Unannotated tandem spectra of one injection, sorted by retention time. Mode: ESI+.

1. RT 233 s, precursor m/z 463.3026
{"x": [133.0853,263.0780,89.0605,461.2566,147.0977,124.0811,184.1173,461.2198,162.1067,199.1302,159.0701,173.1170,221.1424,177.1122,169.1169,445.2669,368.1026,171.0998],
 "relInt": [100,85,57,45,38,31,30,29,27,25,24,23,23,23,22,22,20,20]}

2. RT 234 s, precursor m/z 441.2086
{"x": [441.2098,133.0847,87.0442,439.2950,89.0592,237.0734,197.0783,438.3027,311.1961,217.1426,289.1124,333.0976,145.0936,207.1018,285.0850,198.0865,432.2637,320.1478],
 "relInt": [100,11,11,9,8,7,7,7,6,6,5,5,5,5,5,4,4,4]}

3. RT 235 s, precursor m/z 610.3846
{"x": [89.0589,177.1123,133.0830,608.3771,608.3348,199.1211,147.0964,607.3181,191.1306,206.1322,607.8674,608.8806,303.1570,184.0689,323.0901,607.2209,305.0435,371.2303],
 "relInt": [100,64,46,42,40,38,38,38,36,35,35,34,34,32,30,29,28,28]}

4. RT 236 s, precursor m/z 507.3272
{"x": [133.0855,89.0603,177.1120,199.1317,505.3007,504.7876,505.2697,147.1022,155.1001,504.2731,221.1380,249.1525,144.0791,221.1214,173.1129,487.2576,117.0929,198.1336],
 "relInt": [100,91,57,49,40,31,30,28,28,28,25,25,22,21,20,20,19,17]}

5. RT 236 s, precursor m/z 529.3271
{"x": [89.0600,177.1100,124.0812,133.0879,526.2924,527.2771,191.1291,184.1175,221.1382,188.1057,80.0540,131.0912,231.0683,102.0695,199.1171,526.7890,217.1221,144.0795],
 "relInt": [100,59,49,49,44,38,37,34,32,32,26,24,24,24,24,24,21,20]}

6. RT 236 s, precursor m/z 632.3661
{"x": [632.3669,89.0590,133.0850,630.3982,87.0437,629.8749,191.0708,212.1381,131.0909,177.1191,457.1800,121.0660,630.3122,168.1101,221.1363,187.0977,194.1032,503.2564],
 "relInt": [100,23,22,20,20,20,18,16,15,15,15,14,13,13,13,12,12,12]}

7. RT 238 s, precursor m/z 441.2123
{"x": [441.2104,177.1168,425.2512,405.2391,221.1303,133.0878,180.0816,149.1008,247.0800,135.0806,171.1239,213.1164,287.0783,152.0792,210.1195,228.1319,236.0887,125.0640],
 "relInt": [100,7,7,6,5,5,5,5,5,4,4,4,4,4,4,4,4,4]}

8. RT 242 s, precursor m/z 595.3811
{"x": [593.3306,177.1118,133.0866,89.0576,87.0418,592.3438,228.1408,191.1265,591.8580,592.8326,460.8941,359.6739,558.3207,493.2955,167.9921,265.1584,471.3067,124.0807],
 "relInt": [100,90,53,49,35,35,28,27,22,21,21,20,20,19,18,18,18,17]}

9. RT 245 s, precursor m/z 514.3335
{"x": [133.0878,511.2444,155.1000,512.2430,254.1406,89.0602,265.1642,102.0673,147.1051,210.1199,161.0140,479.3081,190.1215,243.1690,124.0804,188.1037,251.1685,173.0978],
 "relInt": [100,63,45,44,44,37,34,32,31,28,27,26,26,26,25,24,23,23]}

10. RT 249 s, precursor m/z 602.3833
{"x": [89.0593,173.1157,188.1087,600.3344,586.3329,166.0866,115.0759,133.0847,599.3721,471.1858,175.0982,372.2682,309.0982,189.1154,91.0381,129.0916,197.0896,215.0564],
 "relInt": [100,70,65,65,63,58,56,45,45,43,38,38,37,36,35,35,35,35]}

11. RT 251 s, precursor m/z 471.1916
{"x": [471.1904,227.1295,468.2666,245.0709,301.0894,263.0806,133.0877,167.0679,175.0938,168.0559,227.0552,299.1577,418.3311,196.0824,360.6721,109.0751,118.0816,217.0923],
 "relInt": [100,30,29,26,18,17,15,11,11,11,10,10,10,10,9,9,9,9]}

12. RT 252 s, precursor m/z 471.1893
{"x": [471.1864,245.0722,435.3075,468.2637,227.0594,301.0941,456.2391,287.1207,353.2337,263.0809,263.1714,205.1179,439.3168,293.1723,209.0591,263.1217,326.1811,346.6897],
 "relInt": [100,25,19,18,17,15,14,14,14,13,13,12,12,12,11,11,11,11]}

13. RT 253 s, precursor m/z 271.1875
{"x": [271.1873,141.0882,81.0680,189.1631,235.1724,161.1364,165.0672,217.0140,159.0361,168.0490,171.0315,255.1556,85.0609,156.0298,163.1039,189.0915,133.0291,174.0781],
 "relInt": [100,9,9,8,7,7,6,6,6,5,5,5,5,5,5,5,4,4]}

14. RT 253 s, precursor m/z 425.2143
{"x": [425.2155,423.2313,423.2811,332.1499,307.0902,255.0963,393.2244,95.0413,273.1835,83.0510,201.1268,211.1185,253.1386,109.1071,121.0863,265.0475,213.1586,305.1548],
 "relInt": [100,25,13,10,10,9,9,8,7,7,7,7,7,6,6,6,6,6]}

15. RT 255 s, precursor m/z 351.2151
{"x": [351.2132,349.1991,308.7406,287.2012,332.1898,135.0824,257.1669,147.1183,162.0515,249.1513,200.0959,291.0894,324.2006,109.0627,91.0541,93.0732,166.0765,199.1438],
 "relInt": [100,51,8,7,7,7,7,6,6,6,6,6,6,5,5,5,5,5]}

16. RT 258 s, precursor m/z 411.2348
{"x": [411.2339,409.2283,305.1775,377.2323,195.1039,409.1724,214.0229,256.1558,329.0568,409.3301,131.0866,99.0452,217.1537,225.1434,90.9991,177.1127,174.9870,229.0758],
 "relInt": [100,17,11,11,10,9,9,9,9,8,8,8,8,8,7,7,7,7]}

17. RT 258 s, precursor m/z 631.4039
{"x": [89.0599,133.0843,629.3382,628.3613,389.2537,335.1738,195.0330,558.5767,221.1408,373.1775,173.1180,397.1656,219.1387,195.1080,572.3258,199.1352,401.2241,489.7715],
 "relInt": [100,92,88,87,75,73,72,70,68,67,58,58,57,55,55,53,53,53]}

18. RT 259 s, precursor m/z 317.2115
{"x": [317.2137,271.2072,253.1921,211.1466,300.2043,123.1209,197.1330,255.2081,279.2066,315.1990,190.1305,254.1367,97.1058,255.1548,175.1102,185.1350,189.1215,143.0880],
 "relInt": [100,24,19,12,12,12,11,8,8,8,7,7,7,7,6,6,6,6]}

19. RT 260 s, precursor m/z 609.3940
{"x": [607.3333,177.1126,607.3743,133.0797,303.0231,147.1062,310.7241,567.3461,113.0580,302.1501,306.1585,327.2077,237.0862,292.2357,425.1945,177.0557,189.1079,265.1752],
 "relInt": [100,92,82,74,49,43,42,41,40,40,39,39,38,36,36,35,35,35]}

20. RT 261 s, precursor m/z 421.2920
{"x": [421.2924,419.2766,419.2456,403.2726,231.1075,418.8978,361.2334,378.1834,251.1654,199.0645,234.0498,235.0601,276.2103,146.0952,211.0868,395.1876,125.1076,229.0731],
 "relInt": [100,49,20,9,4,4,4,4,4,4,4,4,4,4,3,3,3,3]}

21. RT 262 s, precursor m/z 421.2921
{"x": [421.2924,419.2771,419.2424,403.2840,419.2013,361.2217,139.0530,362.2316,251.1509,165.0845,321.1883,405.2669,241.7531,89.0606,101.0594,117.0937,230.1709,376.7586],
 "relInt": [100,34,29,9,6,4,4,4,4,4,3,3,3,3,3,3,3,3]}

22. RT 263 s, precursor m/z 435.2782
{"x": [433.2589,415.2444,209.0777,145.0960,155.1924,189.1344,282.1435,417.3122,345.2022,211.0903,226.9991,276.1140,305.1578,123.0807,245.1374,301.1684,110.0690,247.1529],
 "relInt": [100,12,11,11,8,8,8,8,7,6,6,6,6,6,6,6,5,5]}

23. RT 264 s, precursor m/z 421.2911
{"x": [421.2925,419.2760,419.2365,201.0499,361.2352,221.1392,184.0896,419.3250,261.2378,415.2276,237.1033,403.2939,256.0486,113.0986,145.0591,202.0986,321.1133,183.2069],
 "relInt": [100,38,27,6,5,5,4,4,4,4,4,4,3,3,3,3,3,3]}

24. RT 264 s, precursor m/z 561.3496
{"x": [561.3425,559.3234,115.0752,559.3903,253.1394,505.3212,177.0414,558.3360,558.6490,305.1726,363.2082,168.1015,487.3140,187.1136,331.2101,543.3109,547.3634,205.0276],
 "relInt": [100,67,30,21,20,20,19,16,16,14,14,14,14,13,13,13,13,13]}

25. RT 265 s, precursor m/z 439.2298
{"x": [439.2289,437.2676,133.0853,285.0260,390.9061,436.2771,267.1175,209.1028,211.0839,405.2672,189.1309,291.1046,209.1510,261.1422,290.1827,391.7446,409.1844,195.1186],
 "relInt": [100,12,11,8,8,8,8,7,7,6,6,6,6,6,6,5,5,5]}

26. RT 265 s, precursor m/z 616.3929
{"x": [540.0067,393.9698,269.9372,245.9409,558.0181,247.9332,287.9512,246.9193,212.9117,413.9780,227.9263,477.9864,288.9312,331.9547,352.9479,243.9392,349.9667,267.9396],
 "relInt": [100,81,75,70,67,66,62,57,51,50,49,49,46,44,43,42,39,38]}

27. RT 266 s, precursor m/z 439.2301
{"x": [439.2318,437.2754,436.2782,211.1004,402.2427,248.0703,268.1226,419.2386,193.1119,93.0662,163.9086,194.1229,230.1296,253.1417,291.1678,119.0909,297.1482,428.2415],
 "relInt": [100,16,7,5,4,4,4,3,3,3,3,3,3,3,3,3,3,3]}

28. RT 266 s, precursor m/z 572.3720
{"x": [89.0625,133.0840,536.3129,537.3520,443.2795,569.3220,153.1030,265.1832,171.1158,559.3022,180.1228,101.0605,503.3382,127.1095,209.1497,231.1552,212.1429,285.1309],
 "relInt": [100,67,67,64,61,60,59,59,53,53,52,51,49,48,46,46,44,42]}

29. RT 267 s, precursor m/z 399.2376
{"x": [399.2403,288.9550,379.2667,165.1236,125.0920,177.1237,163.1154,245.1416,397.1989,200.0843,149.0100,343.1414,127.0742,279.2251,173.0994,207.0474,251.0573,154.0971],
 "relInt": [100,15,13,11,11,11,10,9,9,9,9,9,8,8,8,8,8,7]}

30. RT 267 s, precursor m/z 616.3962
{"x": [540.0054,393.9703,245.9377,475.9910,331.9564,558.0201,243.9407,247.9369,455.9852,289.9411,413.9746,311.9440,227.9245,267.9429,613.3681,614.3494,411.9771,457.9849],
 "relInt": [100,63,60,50,47,46,39,33,33,32,29,29,29,27,26,26,23,23]}

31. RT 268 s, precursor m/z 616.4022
{"x": [540.0056,245.9370,246.9213,393.9728,290.9276,477.9876,413.9820,351.9591,285.9458,247.9361,475.9926,613.3391,243.9385,289.9474,455.9841,311.9459,274.9314,415.9780],
 "relInt": [100,92,81,71,70,54,52,52,50,49,47,45,44,40,40,39,36,35]}

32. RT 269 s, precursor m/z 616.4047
{"x": [540.0051,245.9350,331.9529,475.9923,393.9669,477.9892,290.9287,243.9390,613.3627,329.9545,246.9164,247.9345,287.9485,351.9617,613.3213,391.9759,212.9119,266.9281],
 "relInt": [100,51,41,37,36,33,32,31,27,27,26,25,24,24,22,22,21,21]}

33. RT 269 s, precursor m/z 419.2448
{"x": [419.2407,399.2285,245.1355,227.1270,229.1482,417.2655,401.2654,119.0842,125.0956,417.2206,233.1202,361.2333,175.0891,400.1673,123.0816,351.1601,341.2065,417.3549],
 "relInt": [100,25,25,19,18,16,11,11,10,9,9,9,9,8,7,7,7,7]}

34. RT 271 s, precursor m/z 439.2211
{"x": [437.2774,436.2796,139.0758,411.1573,351.1788,421.3519,277.1781,321.6794,128.0630,221.1555,297.0956,352.1904,233.1852,403.2152,151.1426,186.9260,400.2627,125.0969],
 "relInt": [100,83,73,54,53,49,44,44,43,43,43,41,40,40,39,39,39,37]}

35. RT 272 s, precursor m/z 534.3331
{"x": [419.2401,133.0849,532.2988,151.1099,343.1469,532.3254,358.1954,89.0571,177.1096,321.1578,249.1449,531.3698,101.0585,130.0445,475.2544,531.3384,492.5179,519.6351],
 "relInt": [100,71,63,62,56,56,55,51,51,49,47,47,44,44,43,40,39,39]}

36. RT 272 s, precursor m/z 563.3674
{"x": [563.3606,561.3345,89.0598,371.1470,525.3239,560.3218,543.2910,133.0876,447.2750,539.3076,323.1919,138.0970,394.2324,543.2661,351.2054,383.2045,445.2723,125.0994],
 "relInt": [100,52,20,17,13,11,10,10,10,9,9,9,9,8,8,8,8,8]}

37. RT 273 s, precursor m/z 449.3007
{"x": [449.2996,447.2632,433.2616,115.0760,133.0634,447.7717,133.0874,227.1630,255.1354,349.2042,283.1247,359.6709,411.1739,286.1162,387.2356,249.1759,284.1455,366.6577],
 "relInt": [100,58,18,14,14,14,11,10,10,10,10,10,10,9,9,9,9,9]}

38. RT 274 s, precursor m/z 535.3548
{"x": [533.3147,533.3580,133.0845,532.3040,235.1279,335.1917,416.1475,89.0561,177.1250,210.0957,85.0650,268.1539,175.1022,529.6434,437.0621,517.3116,203.0912,258.1935],
 "relInt": [100,43,40,36,24,24,23,19,19,19,18,17,17,16,16,16,16,15]}

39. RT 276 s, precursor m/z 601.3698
{"x": [601.3622,133.0880,598.3575,115.0751,217.1098,177.1176,599.3156,127.0772,155.1021,199.1256,167.1204,599.3861,113.0604,89.0610,449.2141,117.0893,191.0967,341.1936],
 "relInt": [100,33,26,26,23,21,20,18,17,17,16,16,16,14,14,14,14,14]}

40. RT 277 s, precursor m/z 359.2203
{"x": [359.2226,357.2639,263.0861,357.2260,338.7085,341.2065,226.0849,196.0424,211.9231,163.1146,113.0967,191.0531,156.0897,149.0898,324.1978,340.2174,179.0796,135.1179],
 "relInt": [100,14,7,6,6,6,6,6,5,5,5,5,4,4,4,4,4,4]}

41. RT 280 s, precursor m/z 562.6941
{"x": [89.0595,133.0865,363.2129,75.0428,559.3560,447.2753,321.2044,163.1190,399.7213,411.2649,545.3247,559.2823,560.3382,177.1097,401.2273,280.1015,339.2042,249.1146],
 "relInt": [100,93,81,74,72,68,61,59,57,57,57,57,57,55,52,50,50,49]}

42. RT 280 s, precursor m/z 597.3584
{"x": [597.3502,595.3442,595.0387,133.0870,224.1254,115.0848,155.1046,594.3657,89.0572,283.1451,85.0631,103.0373,333.2025,453.2663,547.3994,189.1077,595.0850,138.0334],
 "relInt": [100,57,38,28,26,15,14,14,13,13,13,13,13,13,13,12,12,12]}

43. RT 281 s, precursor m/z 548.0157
{"x": [89.0592,545.3463,133.0850,233.1116,267.7299,175.0979,534.3226,168.1044,191.1060,305.1318,360.3249,468.0694,367.2050,193.7741,416.2419,546.2543,546.3494,177.1239],
 "relInt": [100,98,50,44,39,35,35,34,32,31,31,31,30,29,28,28,27,26]}

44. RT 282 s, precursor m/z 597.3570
{"x": [597.3564,595.3464,89.0604,445.2282,363.2009,133.0911,215.1434,221.0811,402.1945,123.0409,187.1094,594.3311,583.9817,115.0720,125.0928,247.0869,254.1551,352.2147],
 "relInt": [100,32,30,28,25,21,19,19,19,18,18,18,17,17,17,16,16,16]}

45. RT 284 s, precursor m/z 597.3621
{"x": [597.3582,133.0883,595.3383,595.3721,594.3104,237.1160,146.0938,407.2283,155.1060,409.1856,437.2046,565.2997,227.0431,229.1500,165.0870,537.3224,297.0342,167.1148],
 "relInt": [100,22,22,18,15,11,10,9,8,8,8,8,8,8,8,8,8,8]}

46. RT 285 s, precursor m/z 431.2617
{"x": [431.2645,429.2773,133.0686,161.0965,96.0734,237.0977,243.0673,322.2680,391.2556,149.0962,157.0511,333.2522,396.0852,245.2021,411.2668,149.1337,279.1212,333.2292],
 "relInt": [100,22,19,13,8,8,8,8,7,7,7,7,7,7,7,6,6,6]}

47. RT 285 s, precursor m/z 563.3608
{"x": [561.3385,89.0596,102.0687,133.0879,177.1124,363.1897,545.3422,291.1929,319.1851,478.2767,172.1099,482.2446,546.3594,539.3006,80.0546,478.0501,333.1902,419.2433],
 "relInt": [100,36,24,22,22,20,18,16,16,14,14,13,13,13,12,12,12,12]}

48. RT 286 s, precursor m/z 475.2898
{"x": [475.2874,473.2940,181.0878,200.0776,293.1823,310.1230,199.1034,303.1389,410.8988,326.3183,265.0326,449.2071,169.0888,232.1282,297.1688,300.1683,83.0828,127.0765],
 "relInt": [100,19,11,10,9,8,7,7,7,7,7,7,7,6,6,6,6,6]}

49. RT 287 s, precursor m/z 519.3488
{"x": [517.3098,359.2534,359.2335,155.1076,327.1993,360.2314,125.0939,516.3260,177.1063,217.1434,97.1020,133.0869,401.2232,285.1088,369.3042,189.1035,182.1259,109.0717],
 "relInt": [100,27,23,21,20,20,18,18,18,18,17,17,17,16,16,16,16,15]}

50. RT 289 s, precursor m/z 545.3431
{"x": [545.3371,543.3326,543.2897,80.0554,99.0774,173.0981,332.1938,507.3875,124.0803,267.1497,177.1159,221.1407,279.1582,527.2900,117.0884,125.1073,324.2092,89.0605],
 "relInt": [100,24,23,20,18,16,15,14,14,14,13,13,13,13,12,12,12,11]}

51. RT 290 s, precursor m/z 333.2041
{"x": [333.2027,187.1495,315.1891,316.2856,331.1948,189.1712,231.0945,293.0753,205.0846,155.0917,240.2114,81.0672,172.0356,229.1234,298.0188,322.0720,146.1070,168.1012],
 "relInt": [100,16,14,14,12,11,10,10,10,10,10,9,9,9,9,9,9,9]}

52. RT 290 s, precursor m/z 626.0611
{"x": [623.0303,622.0279,624.0318,245.9342,541.0156,246.9200,133.0853,247.9310,289.9424,177.1127,351.9582,623.2943,89.0591,478.9883,243.9410,274.9364,331.9557,290.9358],
 "relInt": [100,24,23,7,6,6,5,5,5,5,5,4,4,4,3,3,3,3]}

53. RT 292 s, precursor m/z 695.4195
{"x": [695.4202,693.4161,89.0595,249.1737,693.3398,173.1211,692.3854,184.0716,177.1106,692.7457,692.0775,133.0851,656.3694,367.8699,334.2038,265.1649,272.1169,633.6956],
 "relInt": [100,17,13,12,12,11,11,10,9,9,9,8,8,8,7,7,7,7]}

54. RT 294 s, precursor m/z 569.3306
{"x": [569.3271,567.3494,409.2216,133.0894,566.3253,195.1055,567.2658,221.1381,151.0879,353.2012,143.1052,227.1280,399.2199,177.1121,385.2245,495.2552,113.0556,135.0793],
 "relInt": [100,17,11,10,8,8,7,7,7,7,6,6,5,5,5,5,5,5]}

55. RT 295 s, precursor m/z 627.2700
{"x": [624.0264,627.2747,625.2998,133.0852,102.0689,89.0595,542.0133,624.3122,625.3454,623.0178,625.0492,87.0426,611.3599,227.0580,231.0573,623.7231,245.9380,101.0567],
 "relInt": [100,65,23,22,21,21,20,19,19,19,18,18,17,16,16,15,14,14]}

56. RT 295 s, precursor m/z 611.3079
{"x": [611.3083,423.2037,609.3284,221.1342,217.1262,89.0586,437.2153,263.0809,327.1934,253.1325,359.2186,479.2939,107.0825,98.0646,609.0333,599.6876,297.1645,307.2462],
 "relInt": [100,14,12,12,12,10,10,9,9,8,7,7,7,7,7,6,6,6]}

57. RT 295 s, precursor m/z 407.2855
{"x": [407.2896,405.2278,405.2857,95.0856,367.1882,319.1114,357.1552,320.1383,91.0531,109.0614,202.1038,404.7083,379.1749,125.0609,161.0798,285.1826,383.1260,110.0526],
 "relInt": [100,14,12,8,8,7,7,6,6,6,6,6,6,6,5,5,5,5]}

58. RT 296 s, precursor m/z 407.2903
{"x": [407.2866,405.2719,185.1358,391.2662,302.6765,308.1418,124.0856,166.0607,276.1353,327.1322,125.0716,111.0773,257.0485,405.1830,405.2202,184.1822,246.1423,129.0653],
 "relInt": [100,6,5,4,4,4,4,4,4,3,3,3,3,3,3,3,3,3]}

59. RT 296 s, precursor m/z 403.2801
{"x": [403.2776,401.2614,401.2369,383.2694,367.2583,119.0969,131.0813,269.0823,291.1487,345.2401,89.0588,240.9686,349.2067,313.6592,298.1756,303.1066,344.0109,282.1039],
 "relInt": [100,20,13,11,10,9,9,9,9,9,8,8,8,8,8,8,8,7]}

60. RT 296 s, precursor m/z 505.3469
{"x": [503.3488,505.3412,502.2842,189.1313,177.1097,318.1772,89.0598,144.0457,317.1733,485.3238,220.1208,304.1348,302.1751,489.3475,143.0888,210.1015,487.3403,105.0755],
 "relInt": [100,65,12,10,9,9,8,8,7,7,7,7,7,7,7,7,6,6]}
